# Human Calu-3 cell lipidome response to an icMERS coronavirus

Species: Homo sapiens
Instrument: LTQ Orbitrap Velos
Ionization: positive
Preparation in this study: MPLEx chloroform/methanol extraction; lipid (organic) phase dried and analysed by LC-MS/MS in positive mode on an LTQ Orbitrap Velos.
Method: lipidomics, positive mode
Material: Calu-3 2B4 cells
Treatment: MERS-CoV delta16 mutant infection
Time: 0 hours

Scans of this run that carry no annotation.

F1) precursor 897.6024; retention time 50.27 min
342.3746 Th / 6
562.2531 Th / 6
626.7470 Th / 5
627.6700 Th / 7
637.6657 Th / 17
662.3210 Th / 8
703.6229 Th / 100
712.6021 Th / 10
713.8195 Th / 9
731.1061 Th / 6
741.5753 Th / 6
777.8441 Th / 5
791.6873 Th / 6
799.1876 Th / 7
811.4658 Th / 9
837.7789 Th / 5
853.7274 Th / 7
879.8705 Th / 16

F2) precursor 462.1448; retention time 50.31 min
95.0851 Th / 2
147.0658 Th / 7
149.0451 Th / 23
150.0433 Th / 6
184.0723 Th / 3
223.0641 Th / 4
224.0658 Th / 2
225.0441 Th / 5
226.0421 Th / 3
228.1411 Th / 2
325.9881 Th / 3
331.2242 Th / 2
341.0181 Th / 35
342.0185 Th / 100
359.0289 Th / 26
360.0293 Th / 70
370.8614 Th / 2
430.0886 Th / 36

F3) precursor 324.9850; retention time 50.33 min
103.0251 Th / 7
109.0896 Th / 5
123.0935 Th / 5
138.9695 Th / 6
151.1689 Th / 10
157.0496 Th / 7
166.0993 Th / 10
195.1564 Th / 6
223.2115 Th / 5
239.9235 Th / 5
241.2234 Th / 15
255.2702 Th / 10
265.0134 Th / 20
281.2949 Th / 18
282.1728 Th / 6
289.3268 Th / 19
306.2344 Th / 23
307.2108 Th / 100

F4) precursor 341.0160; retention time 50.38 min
81.0302 Th / 9
83.0453 Th / 6
85.1147 Th / 3
95.0318 Th / 13
97.0260 Th / 12
109.0110 Th / 10
111.0487 Th / 7
123.0455 Th / 8
125.1340 Th / 3
136.9990 Th / 4
150.9850 Th / 3
247.2632 Th / 2
249.2967 Th / 4
265.2693 Th / 3
267.2044 Th / 16
285.2749 Th / 31
323.3067 Th / 3
324.9709 Th / 100

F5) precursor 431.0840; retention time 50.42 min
341.0535 Th / 23
342.0652 Th / 38
343.0373 Th / 100
359.0056 Th / 3
360.0520 Th / 6
361.0039 Th / 17

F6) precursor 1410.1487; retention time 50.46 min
685.7533 Th / 3
686.6543 Th / 3
687.6738 Th / 2
703.6234 Th / 61
704.6661 Th / 97
705.6825 Th / 90
706.6381 Th / 96
707.6139 Th / 35
717.7120 Th / 3
718.7930 Th / 4
719.7722 Th / 4
720.6541 Th / 5
721.7022 Th / 5
886.7272 Th / 12
887.7316 Th / 45
888.7192 Th / 70
889.6787 Th / 100
890.6787 Th / 50

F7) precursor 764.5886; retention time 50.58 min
95.0853 Th / 3
121.1009 Th / 2
184.0733 Th / 100
237.2210 Th / 2
577.5177 Th / 2
578.5233 Th / 5
579.5249 Th / 18
623.5035 Th / 27
666.4587 Th / 8

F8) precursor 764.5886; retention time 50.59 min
184.0094 Th / 7
577.5764 Th / 9
578.5989 Th / 11
579.5705 Th / 57
623.5497 Th / 48
666.5344 Th / 6
706.5663 Th / 100

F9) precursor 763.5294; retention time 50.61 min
184.0735 Th / 62
185.0772 Th / 8
577.5191 Th / 11
578.5229 Th / 100
665.4563 Th / 34

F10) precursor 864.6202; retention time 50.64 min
520.6456 Th / 4
521.7510 Th / 5
522.6665 Th / 9
540.7109 Th / 8
653.6506 Th / 100
678.9085 Th / 3
679.6678 Th / 17
782.7831 Th / 2
806.6681 Th / 21
846.7172 Th / 39

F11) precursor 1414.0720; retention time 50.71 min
706.7607 Th / 100
707.6149 Th / 98
708.5442 Th / 24
720.6658 Th / 13
721.6434 Th / 15
722.6948 Th / 3
889.6744 Th / 5
890.6797 Th / 7
891.6719 Th / 2
1354.0630 Th / 4
1355.0957 Th / 2

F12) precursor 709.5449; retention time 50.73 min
125.0000 Th / 3
184.0736 Th / 100
185.0772 Th / 33
186.0780 Th / 26
187.0814 Th / 3

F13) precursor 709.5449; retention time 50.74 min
184.0542 Th / 100
184.9937 Th / 35
186.0012 Th / 18

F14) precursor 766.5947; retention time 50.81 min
93.0694 Th / 3
95.0853 Th / 4
107.0851 Th / 2
109.1009 Th / 2
123.1169 Th / 2
124.9998 Th / 3
146.9819 Th / 60
184.0733 Th / 100
185.0769 Th / 8
186.0778 Th / 4
294.3154 Th / 2
375.2522 Th / 2
561.4878 Th / 28
583.4703 Th / 34
625.5100 Th / 3
668.4572 Th / 12
707.4647 Th / 4

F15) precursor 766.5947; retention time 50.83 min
183.9679 Th / 6
375.3118 Th / 7
392.3370 Th / 6
463.4360 Th / 2
554.5585 Th / 3
581.6937 Th / 3
583.5087 Th / 22
625.5386 Th / 25
668.5651 Th / 12
706.8925 Th / 5
707.5408 Th / 100
708.6093 Th / 67
728.6495 Th / 3
748.5640 Th / 8
749.6181 Th / 2

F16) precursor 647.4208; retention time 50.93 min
479.2347 Th / 11
535.2976 Th / 71
591.3595 Th / 100
647.4227 Th / 68

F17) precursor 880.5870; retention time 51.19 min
184.0207 Th / 23
496.6599 Th / 7
556.7687 Th / 6
609.6645 Th / 10
697.6779 Th / 6
698.6782 Th / 6
765.7328 Th / 6
793.5604 Th / 100
794.5844 Th / 17
804.7401 Th / 8
820.7698 Th / 13
821.6551 Th / 16
822.6799 Th / 9
844.4375 Th / 8
846.9261 Th / 5
862.7467 Th / 43
863.8123 Th / 7
865.5787 Th / 6

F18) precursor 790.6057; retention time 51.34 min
183.9821 Th / 23
603.6264 Th / 8
604.6290 Th / 16
605.6168 Th / 77
649.5927 Th / 14
692.5217 Th / 8
731.6740 Th / 3
732.6035 Th / 100
772.6863 Th / 3

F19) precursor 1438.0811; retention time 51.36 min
706.5854 Th / 92
707.5778 Th / 4
720.6124 Th / 13
732.6078 Th / 100
733.5773 Th / 5
746.6317 Th / 14
889.6328 Th / 6
915.6626 Th / 6
1379.0243 Th / 5

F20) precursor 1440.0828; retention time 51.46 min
706.6401 Th / 76
707.6017 Th / 83
708.5800 Th / 21
720.6214 Th / 10
721.6428 Th / 13
722.6912 Th / 3
732.6334 Th / 77
733.6191 Th / 100
734.6288 Th / 25
746.6385 Th / 9
747.6168 Th / 15
748.6464 Th / 4
889.6361 Th / 4
890.6627 Th / 7
915.6584 Th / 5
916.6588 Th / 8
1380.0804 Th / 6
1381.1101 Th / 4

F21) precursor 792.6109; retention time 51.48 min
146.9820 Th / 8
184.0733 Th / 100
185.0771 Th / 13
186.0776 Th / 5
587.5031 Th / 5
609.4855 Th / 16
651.5251 Th / 5
733.4794 Th / 8

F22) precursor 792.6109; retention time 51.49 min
184.0034 Th / 20
185.0510 Th / 4
385.3009 Th / 3
401.3361 Th / 5
605.6638 Th / 4
606.6678 Th / 3
607.7222 Th / 9
609.5771 Th / 10
623.7128 Th / 2
650.6387 Th / 3
651.6235 Th / 23
694.6656 Th / 3
733.5663 Th / 69
734.6453 Th / 100
774.7790 Th / 7

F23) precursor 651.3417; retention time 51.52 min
181.1513 Th / 2
277.2660 Th / 13
295.2505 Th / 100
321.9848 Th / 50
341.3005 Th / 12
371.0585 Th / 4
595.4584 Th / 4
632.4429 Th / 3
634.2364 Th / 96

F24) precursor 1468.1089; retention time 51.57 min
98.9840 Th / 4
124.9998 Th / 13
184.0733 Th / 100
185.0770 Th / 23
186.0777 Th / 12

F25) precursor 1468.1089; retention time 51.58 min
732.6962 Th / 24
733.6924 Th / 72
734.6693 Th / 100
735.6475 Th / 76
736.6650 Th / 23
746.7294 Th / 3
747.6761 Th / 11
748.6869 Th / 15
749.6928 Th / 10
750.6750 Th / 3
916.7939 Th / 3
917.7828 Th / 6
918.7336 Th / 6
919.7064 Th / 2
1409.2467 Th / 7

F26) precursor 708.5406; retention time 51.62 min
124.9998 Th / 3
184.0733 Th / 100
185.0770 Th / 26
186.0779 Th / 11

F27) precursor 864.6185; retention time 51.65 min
183.9926 Th / 3
540.5960 Th / 14
580.2379 Th / 2
647.5189 Th / 3
653.6119 Th / 66
665.7092 Th / 4
679.5937 Th / 58
702.7145 Th / 3
732.6170 Th / 3
733.6878 Th / 16
754.7891 Th / 2
763.5335 Th / 5
806.6570 Th / 100
846.6825 Th / 15
847.6092 Th / 3

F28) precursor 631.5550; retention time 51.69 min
145.0058 Th / 13
163.0786 Th / 20
164.0980 Th / 11
175.0996 Th / 14
189.1179 Th / 11
201.1558 Th / 12
267.2539 Th / 20
268.2173 Th / 18
271.2168 Th / 16
272.2415 Th / 19
289.2271 Th / 24
290.2133 Th / 26
341.3394 Th / 28
342.3380 Th / 40
345.3057 Th / 74
346.3073 Th / 100
347.3351 Th / 25
556.6644 Th / 19

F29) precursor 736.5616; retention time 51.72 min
124.9998 Th / 3
184.0735 Th / 100
185.0771 Th / 39
186.0779 Th / 45
187.0814 Th / 10

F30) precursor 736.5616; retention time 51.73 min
183.9931 Th / 100
185.0031 Th / 42
186.0099 Th / 47
187.0868 Th / 13
188.0942 Th / 3
677.6989 Th / 6
718.6495 Th / 2

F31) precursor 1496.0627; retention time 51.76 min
476.4526 Th / 4
549.6500 Th / 2
690.7618 Th / 3
732.6318 Th / 50
733.4028 Th / 2
746.6484 Th / 17
747.8094 Th / 2
764.6139 Th / 55
778.6934 Th / 8
806.7528 Th / 3
855.7656 Th / 6
915.8114 Th / 4
947.7081 Th / 3
1001.9729 Th / 10
1003.0667 Th / 2
1016.3112 Th / 3
1130.0220 Th / 100
1130.9559 Th / 20

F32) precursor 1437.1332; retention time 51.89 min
704.8525 Th / 4
705.6860 Th / 56
706.6211 Th / 8
719.6815 Th / 3
732.6499 Th / 100
733.6047 Th / 6
746.6639 Th / 9
915.6742 Th / 88
916.6635 Th / 7

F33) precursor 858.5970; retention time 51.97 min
183.9369 Th / 100
207.9195 Th / 9
255.2528 Th / 4
310.1023 Th / 5
441.4404 Th / 6
455.4094 Th / 4
476.4067 Th / 18
478.4310 Th / 10
602.2686 Th / 14
604.1312 Th / 4
641.5235 Th / 8
651.6383 Th / 15
673.5743 Th / 62
760.6802 Th / 7
771.5439 Th / 29
798.4786 Th / 41
799.5159 Th / 6
840.6754 Th / 4

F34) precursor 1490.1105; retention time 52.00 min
732.6458 Th / 88
746.6745 Th / 13
757.8698 Th / 4
758.6819 Th / 100
772.6870 Th / 15
915.7281 Th / 6
941.7756 Th / 5
1431.1385 Th / 5

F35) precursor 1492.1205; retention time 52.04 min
98.9840 Th / 4
124.9999 Th / 13
184.0734 Th / 100
185.0770 Th / 13
186.0777 Th / 3

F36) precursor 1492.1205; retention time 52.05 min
732.6855 Th / 61
733.6616 Th / 87
734.6484 Th / 47
746.6980 Th / 9
747.6962 Th / 14
748.6990 Th / 7
758.6937 Th / 59
759.6837 Th / 100
760.6639 Th / 59
772.6946 Th / 7
773.6968 Th / 14
774.6884 Th / 9
915.6763 Th / 3
916.7369 Th / 6
917.7837 Th / 3
942.7269 Th / 6
943.7462 Th / 4
1433.1505 Th / 11

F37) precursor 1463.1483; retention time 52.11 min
705.5814 Th / 59
719.7723 Th / 6
758.5895 Th / 100
772.7255 Th / 10
861.6129 Th / 3
941.6024 Th / 97
1404.1874 Th / 3

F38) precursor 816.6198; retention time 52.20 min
184.0264 Th / 20
629.6800 Th / 18
630.6663 Th / 20
631.6661 Th / 100
633.6835 Th / 10
675.6308 Th / 2
718.6132 Th / 24
757.5633 Th / 49
758.6853 Th / 33
798.7509 Th / 4
799.7985 Th / 7

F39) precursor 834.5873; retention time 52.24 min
183.9993 Th / 100
185.0267 Th / 25
186.0038 Th / 8
207.9058 Th / 3
627.5834 Th / 3
649.6216 Th / 15
747.6957 Th / 6

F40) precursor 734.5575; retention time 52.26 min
183.9849 Th / 100
184.9926 Th / 28
186.0091 Th / 11

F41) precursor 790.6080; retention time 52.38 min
184.0069 Th / 46
524.4271 Th / 5
591.7017 Th / 20
603.6010 Th / 6
604.6674 Th / 11
605.6354 Th / 65
649.6223 Th / 33
692.5803 Th / 15
730.6304 Th / 4
731.7495 Th / 4
732.6796 Th / 100

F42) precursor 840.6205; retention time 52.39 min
629.7662 Th / 6
641.6765 Th / 2
653.6681 Th / 12
654.6621 Th / 17
655.6592 Th / 100
782.6869 Th / 35

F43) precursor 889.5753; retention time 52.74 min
203.0528 Th / 2
265.0089 Th / 4
283.0192 Th / 100
284.0226 Th / 29
285.0237 Th / 19
605.5510 Th / 4
606.5529 Th / 8
607.5576 Th / 22
629.5424 Th / 3

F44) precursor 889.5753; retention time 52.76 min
265.0558 Th / 2
282.9763 Th / 99
283.9534 Th / 30
284.9969 Th / 22
341.2764 Th / 5
583.4404 Th / 5
605.5244 Th / 13
606.6698 Th / 13
607.6404 Th / 44
623.3963 Th / 2
627.7325 Th / 9
628.6984 Th / 14
629.6065 Th / 100
646.7891 Th / 5
647.7261 Th / 8
690.6051 Th / 2
758.5662 Th / 6
871.5515 Th / 8

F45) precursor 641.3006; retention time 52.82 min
249.2458 Th / 6
267.2288 Th / 100
340.0150 Th / 43
621.8606 Th / 3
622.8138 Th / 6
623.6997 Th / 21
624.3385 Th / 96

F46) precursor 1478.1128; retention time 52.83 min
720.6627 Th / 84
734.6812 Th / 13
758.6476 Th / 100
772.6597 Th / 16
903.7583 Th / 5
941.7336 Th / 6
1419.1381 Th / 6

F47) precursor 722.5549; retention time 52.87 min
184.0398 Th / 100
184.9453 Th / 20
185.9547 Th / 3
359.2763 Th / 5
362.2841 Th / 5
364.2434 Th / 15
597.5569 Th / 16
598.5432 Th / 7
704.5645 Th / 3

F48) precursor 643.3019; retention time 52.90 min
249.2530 Th / 3
267.1693 Th / 47
268.3148 Th / 16
269.3253 Th / 21
339.9978 Th / 10
341.1089 Th / 8
342.0680 Th / 16
624.3242 Th / 7
626.1747 Th / 100

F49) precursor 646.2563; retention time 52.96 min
269.2452 Th / 7
303.3108 Th / 8
311.3372 Th / 15
344.0429 Th / 12
360.3708 Th / 11
364.4177 Th / 10
377.3666 Th / 7
431.4970 Th / 6
533.4839 Th / 8
585.5080 Th / 13
586.7678 Th / 10
588.6247 Th / 13
589.4985 Th / 6
604.8107 Th / 9
610.6705 Th / 13
627.5927 Th / 41
628.6776 Th / 100
629.4510 Th / 38

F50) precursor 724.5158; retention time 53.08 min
184.0374 Th / 13
185.0262 Th / 6
186.0410 Th / 5
266.3056 Th / 4
267.2919 Th / 3
359.3245 Th / 23
360.3164 Th / 37
361.2903 Th / 20
364.2917 Th / 87
365.3081 Th / 100
366.3123 Th / 41
599.7338 Th / 3
705.6322 Th / 24
706.6258 Th / 34

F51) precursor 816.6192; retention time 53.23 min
183.9921 Th / 9
605.6149 Th / 100
617.6637 Th / 5
629.6833 Th / 10
630.6972 Th / 15
631.6363 Th / 95
675.6226 Th / 9
718.5579 Th / 19
756.5034 Th / 2
757.5856 Th / 21
758.6296 Th / 34
798.7197 Th / 3
799.6634 Th / 2

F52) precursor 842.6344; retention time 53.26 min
183.9789 Th / 18
631.6964 Th / 3
643.6564 Th / 3
655.6796 Th / 16
656.6998 Th / 19
657.6279 Th / 100
658.2609 Th / 2
659.6611 Th / 6
744.6832 Th / 2
782.4969 Th / 9
783.5822 Th / 30
784.6692 Th / 58
785.4042 Th / 3
824.7257 Th / 10

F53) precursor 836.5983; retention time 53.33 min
184.0128 Th / 41
185.0201 Th / 12
186.0138 Th / 4
651.6693 Th / 100
749.6735 Th / 3

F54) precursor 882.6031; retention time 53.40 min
184.1412 Th / 4
308.1002 Th / 6
478.5151 Th / 7
502.4336 Th / 32
504.4857 Th / 18
600.3857 Th / 14
602.4173 Th / 10
626.3968 Th / 23
653.7038 Th / 5
699.7064 Th / 6
795.6462 Th / 15
822.6132 Th / 100
823.6522 Th / 18
846.7526 Th / 6
848.8479 Th / 24
856.6679 Th / 5
864.6633 Th / 36
865.7322 Th / 5

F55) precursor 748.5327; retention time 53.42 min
184.0323 Th / 43
185.0167 Th / 11
185.9906 Th / 4
292.3063 Th / 2
359.2818 Th / 27
388.2674 Th / 6
390.2883 Th / 100
607.5973 Th / 3
624.6244 Th / 3
730.6145 Th / 14

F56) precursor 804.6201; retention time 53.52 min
102.0549 Th / 4
146.9820 Th / 8
184.0734 Th / 100
265.2535 Th / 2
599.5021 Th / 4
605.5506 Th / 63
621.4858 Th / 34
745.4791 Th / 14

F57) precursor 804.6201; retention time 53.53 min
184.0311 Th / 7
605.6633 Th / 100
621.6582 Th / 7
649.6129 Th / 3
744.7416 Th / 5
745.6548 Th / 35
746.6921 Th / 63

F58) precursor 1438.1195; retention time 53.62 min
690.6229 Th / 4
691.8135 Th / 8
692.6263 Th / 100
706.6432 Th / 10
746.6162 Th / 78
747.6076 Th / 6
760.6373 Th / 15
875.6431 Th / 3
929.6426 Th / 12
1379.0840 Th / 5

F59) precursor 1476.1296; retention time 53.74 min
691.7834 Th / 3
692.7064 Th / 100
693.6917 Th / 3
706.6958 Th / 13
716.7325 Th / 6
717.6940 Th / 7
718.7108 Th / 5
730.6456 Th / 5
746.7581 Th / 2
758.7316 Th / 6
759.6940 Th / 9
760.7227 Th / 6
783.8724 Th / 3
784.7350 Th / 83
798.6898 Th / 17
875.8145 Th / 3
967.7362 Th / 13
1417.1576 Th / 8

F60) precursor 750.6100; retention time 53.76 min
184.0735 Th / 100
185.0772 Th / 44
186.0780 Th / 50
187.0815 Th / 10
